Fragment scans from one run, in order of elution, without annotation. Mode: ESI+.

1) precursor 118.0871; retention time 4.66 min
m/e: 100.8926, 118.0864
intensity: 38, 1000

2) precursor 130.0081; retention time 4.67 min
m/e: 86.0175, 97.0061, 116.9524, 119.0170, 120.1144, 127.1130, 130.0081
intensity: 121, 113, 34, 113, 35, 105, 1000

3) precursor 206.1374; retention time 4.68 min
m/e: 105.0326, 117.9362, 121.0293, 121.1021, 125.0761, 177.0068, 190.0457, 206.1403
intensity: 166, 157, 179, 161, 72, 145, 98, 1000

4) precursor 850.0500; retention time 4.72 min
m/e: 234.0091, 245.9418, 257.9536, 340.9219, 349.0597, 356.1249, 359.9430, 365.2760, 376.9949, 431.9622, 434.2068, 437.0548, 457.0713, 462.9036, 514.3370, 523.9499, 531.7888, 543.9593, 563.9604, 564.9626, 567.8591, 623.0926, 655.9764, 675.9836, 693.9675, 754.5787, 798.9175, 803.5185, 807.9980, 809.0038, 809.5807, 810.0048, 810.0447, 819.3871, 847.4292, 850.0407
intensity: 59, 37, 45, 55, 69, 54, 39, 36, 51, 44, 62, 56, 68, 42, 38, 38, 57, 71, 58, 51, 88, 43, 44, 262, 45, 58, 44, 44, 1000, 227, 38, 43, 40, 54, 48, 182

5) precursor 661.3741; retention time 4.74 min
m/e: 163.0722, 164.0800, 168.8613, 177.0879, 199.0191, 207.0962, 209.1151, 232.0963, 237.1569, 239.1258, 241.1325, 254.1432, 269.1296, 271.1541, 283.1483, 284.1559, 285.1639, 295.1855, 315.1755, 335.1981, 353.0218, 359.2034, 386.9214, 396.1663, 409.1600, 424.8781, 427.9901, 434.1886, 446.9367, 453.9909, 457.8313, 497.0536, 597.3165, 611.9648, 629.3466, 630.3635
intensity: 353, 139, 74, 423, 83, 281, 77, 70, 76, 481, 130, 109, 76, 80, 285, 162, 69, 91, 486, 70, 113, 178, 70, 93, 94, 74, 77, 73, 72, 82, 73, 79, 593, 104, 1000, 390

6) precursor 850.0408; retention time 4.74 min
m/e: 139.0331, 206.9710, 210.9198, 216.9535, 236.9640, 256.9695, 262.1405, 277.9610, 287.9951, 309.1749, 315.0466, 334.9844, 337.9379, 355.2887, 380.8697, 416.1507, 439.9965, 536.8615, 542.2128, 547.9982, 588.4468, 636.9666, 655.9695, 675.9421, 675.9764, 692.5533, 738.1723, 762.8794, 799.2031, 808.0010, 809.0263, 810.0062, 811.4319, 820.0896, 832.2329, 850.0431
intensity: 65, 81, 111, 69, 154, 107, 75, 66, 83, 97, 97, 114, 76, 113, 72, 83, 66, 71, 77, 133, 78, 69, 168, 86, 104, 75, 136, 72, 66, 1000, 214, 221, 68, 144, 72, 583

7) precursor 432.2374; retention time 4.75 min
m/e: 105.0687, 141.9689, 147.0738, 179.0011, 180.9768, 203.1202, 210.9886, 224.9214, 231.9579, 249.0831, 262.0953, 267.1306, 268.0938, 287.0318, 287.1131, 288.1143, 297.1023, 308.1309, 317.2023, 336.0595, 338.1653, 349.1982, 358.8322, 365.1701, 370.0785, 370.2493, 370.2808, 373.8810, 374.0919, 387.1862, 388.1804, 395.0636, 409.0831, 422.7388, 429.1151, 430.1534
intensity: 1000, 268, 294, 258, 191, 288, 151, 288, 274, 227, 274, 254, 224, 251, 217, 207, 211, 308, 351, 154, 217, 167, 144, 247, 191, 194, 157, 314, 204, 726, 251, 147, 274, 214, 281, 418

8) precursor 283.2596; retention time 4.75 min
m/e: 183.2099, 200.9760, 207.1225, 209.1920, 224.9933, 238.1292, 243.1773, 243.8083, 249.0401, 265.0993, 267.1733, 271.1758, 277.8466
intensity: 520, 1000, 770, 530, 560, 430, 730, 700, 800, 250, 570, 480, 510

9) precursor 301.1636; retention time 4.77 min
m/e: 102.0349, 112.1177, 113.0607, 133.0870, 139.0746, 167.0102, 169.1574, 183.1699, 191.1838, 207.1724, 237.8749, 238.7486, 241.2034, 242.1029, 243.1353, 243.1682, 244.1107, 245.0917, 256.0744, 257.1220, 274.0842, 277.0175, 278.1469, 283.2666, 283.3018, 285.1165, 299.1468, 299.1850, 299.2233, 299.2615
intensity: 127, 132, 1000, 267, 224, 144, 139, 123, 165, 99, 50, 40, 104, 226, 116, 212, 205, 151, 94, 200, 146, 238, 243, 144, 85, 184, 165, 698, 137, 118

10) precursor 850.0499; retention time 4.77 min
m/e: 239.1136, 248.9164, 266.0087, 290.8712, 299.9878, 319.9251, 353.1653, 359.9440, 360.9631, 397.9110, 422.8878, 431.9478, 461.2285, 501.0041, 517.6072, 523.0112, 523.6735, 558.8480, 563.9614, 592.1622, 599.9747, 608.8165, 649.0432, 655.7679, 675.9979, 691.9700, 695.9911, 706.9207, 758.7236, 808.0051, 808.1749, 808.8919, 808.9980, 810.0084, 847.4529, 850.0433
intensity: 78, 70, 80, 70, 65, 50, 79, 64, 95, 57, 77, 79, 61, 53, 66, 69, 64, 64, 59, 70, 50, 111, 87, 55, 177, 59, 50, 59, 80, 1000, 85, 60, 211, 50, 54, 474

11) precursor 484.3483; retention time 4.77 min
m/e: 101.0601, 159.1101, 177.0882, 207.0906, 246.0773, 261.0900, 272.0112, 282.8415, 314.7381, 320.9962, 335.8565, 350.1210, 357.1781, 379.2156, 416.9894, 421.8536, 440.8669, 443.1980, 446.9121, 447.1780, 447.2672, 451.2180, 458.9839, 459.7549, 465.1037, 467.3302, 480.9668, 484.3476
intensity: 1000, 202, 159, 127, 132, 197, 115, 135, 118, 132, 125, 209, 99, 137, 123, 87, 173, 168, 171, 159, 151, 108, 79, 137, 115, 418, 72, 214

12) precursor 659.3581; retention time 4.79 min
m/e: 174.0133, 175.0749, 177.0965, 207.1006, 208.0994, 264.1540, 264.8993, 265.1024, 269.1604, 283.1592, 284.1511, 288.0575, 295.2770, 299.0893, 301.1998, 315.1747, 315.1983, 332.9994, 345.1838, 351.2040, 359.2050, 360.2013, 364.2375, 382.4430, 393.3690, 393.8680, 458.5429, 493.9546, 508.9642, 545.6292, 560.1827, 598.0637, 615.9088, 629.3502, 644.5910, 659.3586
intensity: 258, 333, 443, 1000, 402, 273, 269, 250, 280, 523, 371, 352, 348, 205, 254, 356, 231, 314, 227, 242, 216, 235, 284, 205, 239, 352, 352, 341, 269, 277, 205, 254, 303, 216, 523, 492

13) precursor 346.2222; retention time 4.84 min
m/e: 87.0362, 98.1012, 102.0640, 110.1084, 113.0597, 114.0612, 163.0702, 177.0887, 207.0976, 212.9509, 236.0201, 239.0263, 244.0343, 245.1257, 249.1307, 251.0981, 263.2112, 272.1920, 284.1544, 287.0436, 292.1650, 305.0449, 307.2151, 308.2763, 318.9464, 325.1401, 326.2608, 337.8230, 337.9432, 344.1780, 344.2434, 346.2208
intensity: 279, 41, 302, 352, 1000, 181, 244, 482, 203, 203, 121, 292, 156, 254, 292, 232, 222, 178, 76, 162, 159, 235, 229, 187, 257, 222, 200, 263, 60, 162, 162, 705

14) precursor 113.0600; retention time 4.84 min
m/e: 93.5046
intensity: 1000

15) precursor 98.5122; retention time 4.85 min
m/e: 77.0055, 78.0002, 79.0027, 87.0205, 88.0016
intensity: 709, 1000, 589, 164, 702

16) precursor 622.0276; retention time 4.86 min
m/e: 161.0944, 205.9693, 215.1225, 225.9252, 226.9325, 266.9270, 267.2841, 267.9355, 274.0793, 279.2588, 283.9771, 287.0793, 290.9262, 295.2320, 307.1497, 329.9481, 331.9434, 333.9494, 336.3712, 353.9636, 387.0265, 388.9892, 391.9917, 398.9501, 445.2675, 445.8352, 455.9950, 476.0039, 477.9975, 509.0667, 519.2269, 540.0103, 558.0018, 558.0407, 619.4418, 622.0289
intensity: 32, 40, 28, 37, 28, 30, 33, 43, 29, 51, 36, 34, 66, 38, 45, 28, 27, 36, 32, 69, 30, 27, 30, 32, 31, 34, 42, 52, 34, 34, 29, 188, 46, 32, 37, 1000

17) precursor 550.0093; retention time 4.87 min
m/e: 113.0770, 115.9612, 131.9796, 133.9696, 170.9352, 175.1049, 228.9102, 239.1317, 242.1421, 249.9210, 250.9050, 265.0101, 270.9236, 277.1172, 278.8805, 295.1028, 297.1971, 299.2515, 304.0261, 306.9141, 315.9804, 321.9232, 438.1311, 489.0399, 508.9889, 515.4652, 517.5382, 517.9851, 518.7978, 526.9929, 527.1462, 527.4848, 538.0042, 538.4869, 539.0083, 540.9931
intensity: 214, 798, 200, 183, 151, 165, 195, 227, 155, 237, 169, 148, 176, 209, 227, 179, 165, 267, 167, 144, 179, 225, 181, 202, 167, 190, 285, 262, 197, 1000, 151, 223, 200, 248, 329, 165

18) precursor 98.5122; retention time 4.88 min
m/e: 87.0073, 98.5125
intensity: 1000, 629

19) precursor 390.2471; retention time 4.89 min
m/e: 113.0539, 114.0650, 133.0992, 147.0698, 162.9872, 207.1019, 208.0768, 214.9982, 218.1278, 219.1762, 228.1167, 231.1397, 243.1677, 247.0779, 247.2308, 275.1732, 279.1577, 283.1535, 287.0883, 292.2005, 302.1800, 312.2667, 313.3820, 317.1085, 317.2821, 330.0732, 337.2597, 355.2505, 360.2134, 367.2027, 367.9131, 369.1837, 369.9651, 372.7985, 376.2612, 390.2493
intensity: 60, 49, 53, 65, 73, 59, 85, 48, 40, 71, 50, 67, 47, 84, 45, 51, 43, 125, 83, 72, 53, 43, 89, 56, 69, 77, 35, 79, 42, 38, 72, 50, 55, 53, 1000, 199

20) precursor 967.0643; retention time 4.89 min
m/e: 219.1516, 229.9561, 271.0417, 311.2716, 321.9555, 360.1343, 398.2460, 422.3769, 431.9490, 467.0981, 502.9942, 515.0484, 565.9717, 618.2334, 622.0807, 641.1257, 658.9680, 672.5721, 762.0630, 770.0437, 789.9900, 803.3449, 808.0386, 922.0139, 923.0143, 924.0226, 924.0576, 929.4892
intensity: 34, 64, 41, 31, 31, 32, 37, 57, 62, 41, 52, 31, 43, 33, 32, 35, 34, 43, 31, 42, 142, 35, 37, 1000, 143, 54, 43, 35

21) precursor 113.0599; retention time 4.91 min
m/e: 89.0014, 90.9457, 113.0629
intensity: 620, 646, 1000

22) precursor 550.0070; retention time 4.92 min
m/e: 115.9597, 151.9849, 155.9813, 170.8986, 174.1202, 184.0030, 214.9936, 218.9001, 227.9260, 247.9408, 259.9744, 299.0557, 299.9269, 317.2381, 340.9147, 341.9376, 390.0110, 398.2536, 431.9523, 433.2338, 441.5075, 445.3284, 450.1806, 460.2272, 484.0320, 485.9133, 510.4922, 526.9909, 527.4743, 527.9924, 528.0291, 528.5022, 531.3713, 533.2059, 545.9791, 547.4747
intensity: 333, 208, 183, 142, 127, 133, 137, 194, 167, 296, 165, 188, 133, 198, 133, 137, 169, 188, 169, 227, 154, 154, 317, 188, 154, 131, 144, 1000, 171, 173, 152, 202, 133, 137, 173, 140

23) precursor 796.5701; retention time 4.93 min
m/e: 376.2584, 377.2601, 394.2662, 421.3166, 422.3184
intensity: 932, 186, 35, 1000, 268

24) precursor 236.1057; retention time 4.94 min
m/e: 109.1062, 147.1156, 149.1276, 176.1581, 196.0025, 208.9741, 215.1007, 218.1863, 221.9637, 226.0905
intensity: 524, 855, 340, 709, 544, 359, 476, 408, 1000, 330

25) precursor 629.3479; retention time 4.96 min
m/e: 138.0540, 177.0885, 177.1235, 178.0902, 191.1813, 206.0165, 207.0983, 208.1011, 226.1044, 241.9638, 246.9893, 264.2704, 283.1556, 284.1375, 284.1561, 285.1113, 285.1556, 305.2535, 315.1768, 315.2374, 332.2202, 333.1138, 353.0313, 357.2155, 363.2495, 398.2200, 409.6561, 488.6928, 533.9893, 536.3499, 539.7350, 556.8654, 563.1646, 589.7693, 605.0414, 627.4046
intensity: 94, 308, 103, 67, 111, 90, 553, 83, 121, 107, 104, 94, 1000, 72, 93, 103, 110, 93, 975, 67, 125, 75, 68, 101, 79, 121, 107, 86, 98, 73, 83, 79, 75, 96, 75, 78

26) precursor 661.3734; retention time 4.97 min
m/e: 177.0877, 207.0982, 208.1024, 253.1404, 283.1511, 284.1526, 301.1603, 315.1780, 316.1826, 629.3424
intensity: 316, 359, 57, 33, 885, 95, 50, 1000, 176, 63

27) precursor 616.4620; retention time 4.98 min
m/e: 117.0903, 161.9743, 167.1057, 175.0427, 175.1334, 177.0890, 206.9995, 222.0619, 233.1766, 270.9561, 273.0007, 274.9703, 286.7646, 289.9272, 291.2319, 299.0621, 356.0294, 362.1801, 375.0236, 389.1858, 408.2900, 426.9929, 436.7585, 438.8706, 443.2311, 449.9689, 476.8065, 504.2128, 509.8635, 548.9994, 599.4394, 599.5729, 600.4390, 600.4974, 601.7508, 616.4620
intensity: 96, 75, 87, 49, 110, 49, 71, 118, 76, 65, 61, 58, 72, 88, 91, 74, 61, 49, 98, 57, 50, 53, 67, 67, 65, 50, 54, 70, 58, 63, 177, 71, 54, 67, 71, 1000

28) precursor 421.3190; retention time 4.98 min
m/e: 90.0523, 171.1366, 186.1126, 206.9707, 207.0973, 208.1489, 233.0032, 269.0906, 272.9329, 279.1568, 297.1806, 302.1841, 302.2178, 312.0935, 315.8788, 319.1533, 324.0113, 339.2105, 340.1958, 351.8492, 352.0521, 354.0508, 357.2071, 362.8758, 376.2606, 377.2542, 380.0482, 382.0770, 383.0807, 402.3199, 405.2189, 414.1574, 417.1530, 419.2238, 421.3198
intensity: 67, 89, 92, 60, 70, 69, 72, 73, 46, 76, 34, 87, 61, 67, 65, 46, 52, 74, 34, 39, 58, 124, 55, 52, 1000, 163, 70, 78, 63, 56, 46, 38, 37, 49, 228

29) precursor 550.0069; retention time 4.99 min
m/e: 115.0764, 115.9611, 131.0592, 133.0895, 229.9338, 249.1653, 251.1624, 259.0545, 262.0941, 287.0468, 290.9323, 299.2520, 305.1591, 328.0580, 349.1170, 351.1636, 411.9534, 432.3953, 433.2715, 445.1633, 445.2964, 450.0436, 471.0013, 482.0976, 495.8716, 496.4863, 496.9702, 508.9746, 509.9850, 512.3145, 526.9849, 527.5003, 527.9943, 538.4954, 539.4916, 548.3127
intensity: 195, 356, 254, 176, 254, 163, 191, 176, 131, 161, 155, 210, 206, 123, 127, 174, 210, 131, 129, 144, 195, 131, 155, 148, 210, 136, 169, 157, 142, 280, 1000, 127, 191, 354, 225, 131

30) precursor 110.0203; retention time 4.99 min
m/e: 81.9418, 87.0048, 96.0092, 99.0135, 99.0662, 99.9497, 101.1081, 110.0193
intensity: 156, 971, 255, 650, 60, 260, 148, 1000

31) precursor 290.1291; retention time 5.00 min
m/e: 89.0595, 126.9858, 158.0557, 163.0411, 171.0774, 172.0111, 183.0671, 189.1333, 224.1193, 227.9680, 238.1348, 242.0683, 244.1829, 246.2245, 247.1138, 249.2306, 251.0841, 256.0225, 257.0946, 260.0852, 262.1465, 266.1165, 271.1620, 273.1129, 273.1823, 275.2664, 277.9125, 288.0246, 290.1303
intensity: 49, 49, 18, 26, 31, 75, 33, 41, 29, 61, 38, 40, 42, 7, 46, 28, 39, 24, 9, 34, 49, 25, 26, 32, 44, 46, 23, 26, 1000

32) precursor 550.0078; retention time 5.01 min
m/e: 115.9627, 116.9539, 186.0366, 207.1190, 236.9585, 247.9362, 299.2594, 341.9294, 362.9265, 379.0852, 381.0835, 381.1907, 384.2203, 399.9992, 444.1335, 470.9835, 495.0471, 500.2731, 507.2227, 507.9990, 508.9895, 515.4760, 518.0001, 523.0633, 523.9544, 526.4954, 526.9918, 527.4927, 528.0004, 533.7042, 537.0026, 538.5056, 539.0031, 545.9622, 547.0812, 547.8002
intensity: 258, 229, 163, 221, 274, 155, 471, 179, 176, 221, 279, 258, 205, 179, 216, 463, 295, 197, 213, 163, 332, 192, 179, 200, 168, 166, 1000, 411, 353, 218, 182, 303, 263, 242, 171, 229

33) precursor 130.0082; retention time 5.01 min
m/e: 86.0183, 88.9826, 97.0091, 118.9380, 119.9538, 120.0301, 126.9728, 130.0080
intensity: 229, 670, 206, 244, 68, 244, 218, 1000

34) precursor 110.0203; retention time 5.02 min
m/e: 77.9997, 82.9974, 86.0066, 87.0039, 88.0054, 92.9992, 96.0097, 97.0009, 99.0157, 99.9459, 102.0323, 110.0209
intensity: 87, 138, 105, 1000, 122, 135, 202, 124, 216, 126, 147, 889

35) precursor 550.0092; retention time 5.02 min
m/e: 95.0083, 115.9616, 164.9182, 172.0349, 185.9454, 190.0941, 199.1547, 218.9667, 237.0820, 241.1320, 245.0797, 247.9427, 249.9155, 252.1527, 264.1648, 266.1991, 272.0958, 297.0569, 321.0489, 324.0776, 337.1111, 371.9738, 376.1860, 381.0173, 426.9610, 455.1640, 463.3508, 493.1831, 525.0073, 526.9935, 527.4930, 530.3367, 531.3541, 538.4948, 538.9913, 545.9704
intensity: 217, 433, 103, 119, 97, 119, 138, 104, 97, 103, 255, 258, 96, 94, 96, 101, 162, 103, 172, 119, 141, 109, 107, 106, 99, 112, 96, 110, 135, 1000, 333, 143, 116, 184, 141, 143

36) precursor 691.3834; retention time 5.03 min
m/e: 175.1344, 177.0901, 181.0305, 203.9839, 207.0993, 208.1016, 253.1366, 253.1832, 268.2559, 269.1375, 271.1517, 283.1499, 284.1568, 301.1749, 303.0153, 313.1716, 315.1801, 316.1773, 317.1799, 329.1852, 334.1369, 345.1877, 359.1965, 401.2698, 404.8763, 538.0207, 596.9437, 598.3364, 624.8689, 627.3181, 638.3104, 652.8948, 659.3596, 673.3888, 675.9745, 689.3727
intensity: 92, 1000, 96, 87, 761, 301, 154, 91, 131, 99, 96, 916, 183, 203, 88, 148, 474, 170, 107, 106, 95, 447, 168, 87, 88, 140, 87, 106, 96, 137, 102, 96, 218, 117, 99, 133

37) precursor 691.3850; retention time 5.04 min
m/e: 175.1314, 177.0870, 178.0879, 207.1001, 208.0977, 237.1057, 237.2208, 239.1203, 240.9486, 253.1374, 270.1454, 276.0069, 283.1521, 284.1529, 292.8611, 297.1649, 301.1622, 313.1588, 315.1783, 316.1546, 316.1900, 345.1869, 346.1906, 347.1891, 359.1985, 360.2101, 494.0068, 526.1141, 526.5781, 597.3306, 612.9276, 627.3335, 629.3459, 656.0936, 659.3620, 660.3751
intensity: 53, 654, 56, 951, 119, 69, 48, 82, 53, 67, 70, 49, 989, 221, 49, 44, 123, 132, 778, 64, 71, 1000, 163, 62, 195, 131, 48, 52, 46, 47, 44, 93, 64, 45, 149, 102

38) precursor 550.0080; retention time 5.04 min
m/e: 95.0084, 101.0602, 113.9704, 115.9603, 133.9663, 166.9413, 193.0594, 237.9648, 256.9692, 263.0945, 269.0100, 271.9111, 291.9417, 292.9960, 299.2592, 323.1653, 346.1598, 356.8052, 358.9430, 368.8165, 376.1128, 403.6909, 411.1027, 489.3047, 519.4890, 523.3035, 526.9985, 527.4859, 527.9849, 529.7325, 530.5060, 537.5001, 538.5189, 546.8633, 547.3393, 548.3447
intensity: 213, 408, 147, 568, 247, 319, 172, 179, 177, 198, 145, 172, 260, 147, 168, 172, 323, 170, 181, 208, 187, 232, 147, 181, 226, 208, 1000, 511, 364, 187, 253, 236, 311, 166, 355, 228

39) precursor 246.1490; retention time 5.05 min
m/e: 85.1039, 94.0666, 107.0713, 111.0468, 115.0767, 155.1483, 169.0187, 170.0488, 173.1590, 186.0932, 201.1965, 205.0981, 229.1766, 242.1082, 244.0724, 246.1510
intensity: 32, 455, 78, 562, 262, 301, 306, 183, 279, 357, 39, 227, 296, 169, 286, 1000

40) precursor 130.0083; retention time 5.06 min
m/e: 78.9955, 88.9826, 97.0218, 116.9870, 120.0226, 130.0079
intensity: 332, 372, 208, 227, 217, 1000

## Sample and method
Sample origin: Homo sapiens
MS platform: maXis
Clinical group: severe dental caries
Extract: methanol-water (4:1)
Material: saliva
Dentition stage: Mixed
Method: C18 reverse phase, ESI positive, maXis
Dataset: Children Saliva
